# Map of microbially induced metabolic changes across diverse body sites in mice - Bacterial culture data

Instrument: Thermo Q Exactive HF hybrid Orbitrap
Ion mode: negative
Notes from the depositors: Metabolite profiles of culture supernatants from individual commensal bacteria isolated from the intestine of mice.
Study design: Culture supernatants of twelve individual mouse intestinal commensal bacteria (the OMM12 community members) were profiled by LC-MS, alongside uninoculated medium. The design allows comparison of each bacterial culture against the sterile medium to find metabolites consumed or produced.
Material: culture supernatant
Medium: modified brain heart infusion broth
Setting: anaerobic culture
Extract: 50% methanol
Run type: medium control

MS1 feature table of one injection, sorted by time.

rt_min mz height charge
5.81 337.150 1.1e4 -
5.81 417.095 1.0e4 -
5.82 369.176 3.2e4 -
5.82 378.033 1.1e4 -
5.82 269.149 1.1e4 -
5.82 378.163 1.1e4 -
5.82 159.040 1.0e4 -
5.82 471.160 1.0e4 -
5.83 425.239 6.7e4 1
5.83 86.993 5.3e4 -
5.83 438.111 3.3e4 -
5.83 359.084 2.7e4 -
5.83 401.095 1.8e4 -
5.84 217.082 4.1e4 -
5.85 376.150 2.0e4 -
5.85 227.078 1.7e4 -
5.85 404.144 1.4e4 -
5.85 218.028 1.4e4 -
5.85 392.142 1.3e4 -
5.85 137.986 1.0e4 -
5.86 189.051 3.9e4 -
5.86 87.023 3.6e4 -
5.86 438.147 2.4e4 -
5.86 364.126 1.9e4 -
5.86 316.096 1.8e4 -
5.88 376.222 1.7e4 -
5.88 396.137 1.3e4 -
5.88 350.132 1.3e4 -
5.89 261.126 7.0e4 1
5.89 187.071 1.2e4 -
5.89 360.122 1.1e4 -
5.90 257.113 7.5e4 1
5.90 136.861 2.6e4 -
5.90 316.165 2.4e4 -
5.90 329.109 2.1e4 -
5.90 165.891 1.8e4 -
5.90 403.160 1.6e4 -
5.90 237.884 1.2e4 -
5.90 217.930 1.1e4 -
5.91 212.880 5.6e4 -
5.91 222.909 5.1e4 -
5.91 188.948 5.1e4 -
5.91 235.886 4.5e4 -
5.91 374.207 4.0e4 1
5.91 229.118 3.8e4 -
5.91 214.877 3.7e4 -
5.91 264.919 3.7e4 -
5.91 186.933 3.2e4 -
5.91 245.915 2.1e4 -
5.91 230.942 1.8e4 -
5.91 178.919 1.7e4 -
5.91 126.880 1.7e4 -
5.91 227.959 1.7e4 -
5.91 266.916 1.3e4 -
5.91 172.867 1.2e4 -
5.91 167.888 1.1e4 -
5.92 356.145 6.6e4 1
5.92 300.925 5.7e4 -
5.92 171.986 4.0e4 -
5.92 170.870 2.0e4 -
5.92 185.949 2.0e4 -
5.92 145.941 1.8e4 -
5.92 94.995 1.8e4 -
5.92 224.906 1.7e4 -
5.92 287.926 1.7e4 -
5.92 193.876 1.3e4 -
5.94 144.959 4.2e4 -
5.94 439.218 1.7e4 -
5.94 368.912 1.6e4 -
5.94 634.268 1.5e4 -
5.95 215.066 2.1e4 -
5.96 337.150 6.7e4 1
5.96 295.140 6.5e4 1
5.96 471.259 6.0e4 1
5.96 334.150 2.2e4 1
5.97 516.181 3.3e4 1
5.97 129.019 3.1e4 -
5.97 482.260 1.4e4 -
5.97 285.111 1.3e4 -
5.98 98.971 2.5e4 -
5.98 362.134 1.3e4 -
6.00 87.024 2.7e4 -
6.00 85.029 1.9e4 -
6.01 242.077 7.3e4 1
6.01 288.082 4.1e4 -
6.01 228.062 3.9e4 -
6.01 173.008 2.8e4 -
6.01 314.134 2.3e4 -
6.01 463.179 2.2e4 1
6.01 243.097 1.2e4 -
6.01 194.990 1.1e4 -
6.02 192.928 9.2e4 -
6.02 327.129 7.3e4 1
6.02 430.027 3.0e4 -
6.02 189.931 2.7e4 -
6.02 465.158 1.8e4 -
6.02 240.910 1.5e4 -
6.02 338.857 1.2e4 -
6.03 136.909 2.9e4 -
6.03 104.035 1.8e4 -
6.03 345.141 1.5e4 -
6.03 404.144 1.3e4 -
6.03 186.113 1.3e4 -
6.03 360.122 1.2e4 -
6.03 493.262 1.2e4 -
6.05 147.040 1.0e4 -
6.06 123.911 1.7e4 -
6.06 387.285 1.1e4 -
6.07 136.862 8.0e4 -
6.07 314.207 5.8e4 1
6.07 355.161 3.9e4 1
6.07 553.121 2.5e4 1
6.07 138.859 1.2e4 -
6.08 235.925 5.5e4 -
6.08 491.153 5.3e4 1
6.08 336.857 3.3e4 -
6.08 163.060 3.0e4 -
6.08 256.081 2.9e4 1
6.08 360.195 2.8e4 1
6.08 543.166 2.3e4 1
6.08 147.938 2.2e4 -
6.08 454.194 1.6e4 -
6.09 340.222 8.2e4 1
6.09 180.899 5.5e4 -
6.09 191.928 3.0e4 -
6.09 337.136 2.1e4 -
6.09 327.063 1.9e4 -
6.09 253.082 1.2e4 -
6.09 559.140 1.1e4 -
6.11 295.126 8.5e4 1
6.11 144.943 6.2e4 -
6.11 311.100 2.6e4 -
6.11 378.126 2.0e4 -
6.11 182.896 1.9e4 -
6.11 468.244 1.3e4 -
6.11 399.187 1.2e4 -
6.11 100.953 1.1e4 -
6.12 170.969 5.5e4 -
6.12 169.069 4.2e4 -
6.12 369.176 3.9e4 1
6.12 123.911 2.4e4 -
6.12 299.097 1.5e4 -
6.12 118.930 1.1e4 -
6.12 362.134 1.1e4 -
6.13 388.117 2.2e4 -
6.13 302.149 2.1e4 -
6.13 113.008 1.9e4 -
6.13 274.888 1.5e4 -
6.14 503.285 8.8e4 1
6.14 571.272 1.1e4 -
6.16 229.045 3.5e4 -
6.16 295.111 2.6e4 -
6.17 84.990 7.0e4 -
6.17 113.007 4.6e4 -
6.17 150.055 3.4e4 -
6.17 112.963 3.2e4 -
6.18 247.111 4.0e4 -
6.18 98.906 1.6e4 -
6.18 228.061 1.6e4 -
6.18 391.172 1.2e4 -
6.18 238.956 1.1e4 -
6.19 283.126 8.2e4 1
6.19 459.153 4.7e4 1
6.19 306.943 3.1e4 -
6.19 260.915 2.6e4 -
6.19 306.093 2.2e4 -
6.19 352.161 2.0e4 -
6.19 394.171 1.6e4 -
6.19 481.135 1.3e4 -
6.19 299.100 1.2e4 -
6.19 382.194 1.2e4 -
6.19 472.831 1.1e4 -
6.20 188.932 9.4e4 -
6.20 253.043 4.3e4 -
6.20 123.911 3.0e4 -
6.20 351.113 1.6e4 -
6.20 295.053 1.1e4 -
6.20 303.133 1.0e4 -
6.21 350.070 1.0e5 1
6.21 112.963 8.2e4 -
6.21 329.114 5.7e4 -
6.21 418.057 4.2e4 -
6.21 396.137 2.5e4 -
6.21 363.113 2.5e4 -
6.21 366.044 1.8e4 -
6.21 486.044 1.7e4 -
6.21 397.101 1.7e4 -
6.21 273.071 1.5e4 -
6.21 436.899 1.3e4 -
6.21 350.131 1.3e4 -
6.21 434.031 1.3e4 -
6.21 408.210 1.1e4 -
6.21 296.129 1.1e4 -
6.21 321.030 1.1e4 -
6.23 113.007 4.1e4 -
6.23 267.091 2.0e4 -
6.24 283.119 3.2e4 -
6.24 395.892 1.4e4 -
6.25 84.990 9.4e4 -
6.25 112.991 1.7e4 -
6.25 112.976 1.6e4 -
6.26 293.149 6.1e4 1
6.26 361.136 2.0e4 -
6.26 634.321 1.8e4 -
6.26 243.061 1.2e4 -
6.27 222.982 8.1e4 1
6.27 374.930 3.4e4 -
6.27 129.975 2.9e4 -
6.27 299.917 2.7e4 -
6.27 442.918 2.7e4 -
6.27 394.194 1.9e4 -
6.27 295.111 1.7e4 -
6.27 262.910 1.1e4 -
6.28 112.963 1.1e5 -
6.28 121.913 1.0e5 -
6.28 123.911 5.1e4 -
6.28 331.126 4.1e4 -
6.28 399.113 1.8e4 -
6.28 165.902 1.5e4 -
6.29 112.975 1.6e4 -
6.29 425.202 1.4e4 -
6.29 219.983 1.4e4 -
6.29 234.831 1.1e4 -
6.29 702.309 1.0e4 -
6.30 314.134 3.0e4 -
6.30 256.919 2.2e4 -
6.30 112.665 1.4e4 -
6.31 112.975 2.2e4 -
6.32 84.990 9.8e4 -
6.32 112.995 2.9e4 -
6.32 112.993 2.7e4 -
6.32 316.165 2.3e4 -
6.32 138.019 1.3e4 -
6.32 344.217 1.3e4 -
6.32 462.181 1.1e4 -
6.32 463.879 1.1e4 -
6.32 384.152 1.0e4 -
6.33 157.011 1.0e5 -
6.33 356.005 6.0e4 -
6.33 182.873 4.0e4 -
6.33 287.970 2.7e4 -
6.33 510.905 2.4e4 -
6.33 360.972 2.3e4 -
6.33 324.906 2.2e4 -
6.33 578.892 2.1e4 -
6.33 682.811 2.0e4 -
6.33 622.841 1.8e4 -
6.33 248.887 1.7e4 -
6.33 423.944 1.7e4 -
6.33 646.879 1.5e4 -
6.33 464.876 1.2e4 -
6.33 100.933 1.1e4 -
6.33 690.827 1.1e4 -
6.34 112.993 3.4e4 -
6.34 328.902 2.9e4 -
6.34 151.996 2.9e4 -
6.34 112.976 2.8e4 -
6.34 666.837 2.6e4 -
6.34 630.905 2.1e4 -
6.34 674.854 1.2e4 -
6.34 698.892 1.1e4 -
6.35 426.944 7.2e4 1
6.35 469.898 5.1e4 -
6.35 589.898 4.3e4 1
6.35 490.273 3.7e4 -
6.35 112.995 3.2e4 -
6.35 396.889 2.8e4 -
6.35 112.978 2.5e4 -
6.35 235.119 2.1e4 -
6.35 152.977 1.6e4 -
6.35 624.033 1.4e4 -
6.35 300.118 1.4e4 -
6.35 428.959 1.3e4 -
6.35 491.931 1.3e4 -
6.35 398.884 1.2e4 -
6.35 251.802 1.2e4 -
6.36 279.108 8.3e4 1
6.36 530.863 8.0e4 1
6.36 401.911 4.7e4 1
6.36 562.918 2.7e4 -
6.36 331.001 2.6e4 -
6.36 292.985 2.6e4 -
6.36 423.944 2.3e4 -
6.36 578.866 1.9e4 -
6.36 698.862 1.8e4 -
6.36 424.935 1.3e4 -
6.36 706.850 1.3e4 -
6.37 724.869 8.5e4 -
6.37 598.850 5.2e4 -
6.37 402.905 5.0e4 -
6.37 470.892 4.4e4 -
6.37 392.893 3.3e4 -
6.37 422.936 3.1e4 -
6.37 734.825 1.3e4 -
6.37 112.665 1.3e4 -
6.37 664.869 1.3e4 -
6.37 332.999 1.2e4 -
6.37 622.888 1.0e4 -
6.38 557.257 6.3e4 1
6.38 546.837 4.5e4 -
6.38 494.931 4.0e4 -
6.38 395.892 2.8e4 -
6.38 355.957 2.6e4 -
6.38 606.867 2.4e4 -
6.38 334.924 2.2e4 -
6.38 625.244 2.0e4 1
6.38 196.022 2.0e4 -
6.38 234.100 1.9e4 -
6.38 460.881 1.0e4 -
6.40 334.918 6.4e4 -
6.40 510.879 2.1e4 -
6.40 556.046 1.7e4 -
6.40 594.840 1.5e4 -
6.40 330.897 1.2e4 -
6.40 220.964 1.1e4 -
6.40 693.231 1.1e4 -
6.41 470.898 1.8e4 -
6.41 435.892 1.4e4 -
6.41 266.937 1.4e4 -
6.41 690.876 1.4e4 -
6.41 551.281 1.2e4 -
6.42 159.868 4.5e4 -
6.42 113.989 3.0e4 -
6.42 146.908 2.0e4 -
6.42 673.859 1.7e4 -
6.42 732.856 1.4e4 -
6.42 437.163 1.2e4 -
6.43 620.843 9.5e4 1
6.43 740.843 7.0e4 1
6.43 688.830 6.0e4 -
6.43 182.976 4.2e4 -
6.43 369.176 3.8e4 -
6.43 112.993 3.8e4 -
6.43 605.872 3.3e4 1
6.43 112.978 2.3e4 -
6.43 229.118 1.2e4 -
6.43 327.902 1.0e4 -
6.44 113.007 9.1e4 -
6.44 614.824 3.1e4 -
6.44 112.977 2.9e4 -
6.44 112.976 2.4e4 -
6.44 224.998 2.1e4 -
6.44 249.033 2.0e4 -
6.44 181.018 1.5e4 -
6.44 542.244 1.4e4 -
6.44 553.859 1.3e4 -
6.44 396.893 1.2e4 -
6.44 348.118 1.2e4 -
6.44 234.831 1.2e4 -
6.44 444.889 1.1e4 -
6.45 180.875 7.5e4 -
6.45 112.995 2.0e4 -
6.45 179.879 1.6e4 -
6.45 146.908 1.3e4 -
6.45 112.941 1.2e4 -
6.46 478.850 4.5e4 -
6.46 179.883 2.2e4 -
6.46 113.307 1.7e4 -
6.47 104.953 7.4e4 -
6.47 266.931 5.7e4 -
6.47 192.928 3.9e4 -
6.47 350.892 2.5e4 -
6.47 554.853 2.3e4 -
6.48 113.007 1.0e5 -
6.48 165.902 1.2e4 -
6.49 306.156 1.6e4 -
6.49 352.161 1.3e4 -
6.50 102.948 1.0e5 -
6.50 94.980 4.6e4 -
6.50 265.936 3.3e4 -
6.50 112.995 2.9e4 -
6.50 327.905 2.2e4 -
6.50 602.052 1.6e4 -
6.50 162.967 1.3e4 -
6.50 342.129 1.2e4 -
6.50 319.051 1.2e4 -
6.51 300.191 5.4e4 1
6.51 534.064 2.9e4 -
6.51 418.879 2.4e4 -
6.51 368.178 2.2e4 -
6.51 432.855 2.2e4 -
6.51 98.906 1.8e4 -
6.51 427.181 1.6e4 -
6.51 185.056 1.6e4 -
6.51 282.905 1.4e4 -
6.51 494.824 1.3e4 -
6.51 426.836 1.3e4 -
6.52 342.875 6.1e4 -
6.52 365.056 4.6e4 -
6.52 112.995 3.0e4 -
6.52 568.829 2.9e4 -
6.52 486.866 2.5e4 -
6.52 433.043 2.5e4 -
6.52 625.333 1.8e4 -
6.52 501.030 1.7e4 -
6.52 704.804 1.6e4 -
6.52 630.798 1.1e4 -
6.53 279.134 3.4e4 -
6.53 112.993 3.1e4 -
6.53 347.121 1.5e4 -
